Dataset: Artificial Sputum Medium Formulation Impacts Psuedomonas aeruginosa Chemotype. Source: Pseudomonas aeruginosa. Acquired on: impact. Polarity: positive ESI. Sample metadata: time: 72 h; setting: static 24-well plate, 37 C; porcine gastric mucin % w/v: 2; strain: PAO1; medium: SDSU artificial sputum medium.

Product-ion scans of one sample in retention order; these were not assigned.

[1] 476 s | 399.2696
67.0553 / 39; 83.0872 / 27; 139.1113 / 58; 149.0882 / 38; 193.1558 / 37; 210.0754 / 38; 256.9955 / 27; 264.2697 / 27
311.2937 / 35; 399.2704 / 999

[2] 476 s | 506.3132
210.0765 / 278; 211.0841 / 205; 212.0933 / 179; 236.0945 / 91; 250.1078 / 100; 277.2160 / 61; 449.2445 / 66; 491.2916 / 61
492.2990 / 55; 506.3135 / 999

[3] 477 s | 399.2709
74.0254 / 38; 86.0958 / 35; 91.0532 / 31; 108.0407 / 29; 109.1006 / 31; 159.0691 / 36; 246.2381 / 50; 296.2957 / 37
357.1507 / 36; 399.2715 / 999

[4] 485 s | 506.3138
197.0708 / 60; 210.0780 / 546; 211.0845 / 217; 212.0926 / 263; 236.0928 / 150; 250.1086 / 116; 295.2256 / 123; 449.2413 / 100
491.2907 / 56; 506.3144 / 999

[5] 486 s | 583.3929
260.1613 / 54; 274.1447 / 36; 288.1914 / 34; 311.2983 / 34; 343.6984 / 26; 423.2188 / 27; 525.8966 / 47; 526.8989 / 29
581.3089 / 37; 583.3934 / 999

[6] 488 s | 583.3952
101.0619 / 38; 133.0223 / 55; 144.0794 / 42; 210.0767 / 48; 260.1638 / 108; 286.1794 / 71; 328.2688 / 53; 523.9101 / 43
543.9012 / 56; 583.3947 / 999

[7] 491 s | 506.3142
210.0781 / 370; 211.0845 / 146; 212.0941 / 129; 236.0948 / 94; 250.1079 / 51; 295.2256 / 122; 449.2432 / 105; 491.2911 / 61
492.2952 / 59; 506.3136 / 999

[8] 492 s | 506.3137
210.0775 / 320; 211.0846 / 138; 212.0924 / 161; 236.0934 / 145; 250.1091 / 74; 295.2248 / 103; 449.2430 / 135; 491.2921 / 39
492.2950 / 48; 506.3134 / 999

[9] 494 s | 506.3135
210.0783 / 347; 211.0841 / 173; 212.0929 / 159; 236.0933 / 149; 250.1082 / 65; 277.2165 / 72; 295.2249 / 104; 449.2434 / 153
492.2969 / 82; 506.3137 / 999

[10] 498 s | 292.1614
159.0672 / 999; 160.0720 / 153; 163.0986 / 62; 173.0830 / 184; 179.0811 / 61; 228.1377 / 113; 255.1249 / 85; 256.1463 / 49
278.1450 / 116; 292.1626 / 173

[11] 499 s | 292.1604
159.0672 / 999; 163.0986 / 117; 173.0826 / 87; 184.0747 / 62; 221.1281 / 81; 228.1371 / 62; 255.1238 / 53; 256.1514 / 95
278.1456 / 48; 292.1615 / 135

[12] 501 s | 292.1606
159.0668 / 999; 173.0818 / 85; 189.1123 / 48; 192.0921 / 43; 221.1295 / 50; 228.1358 / 45; 233.1309 / 40; 242.1349 / 39
256.1504 / 73; 292.1597 / 125
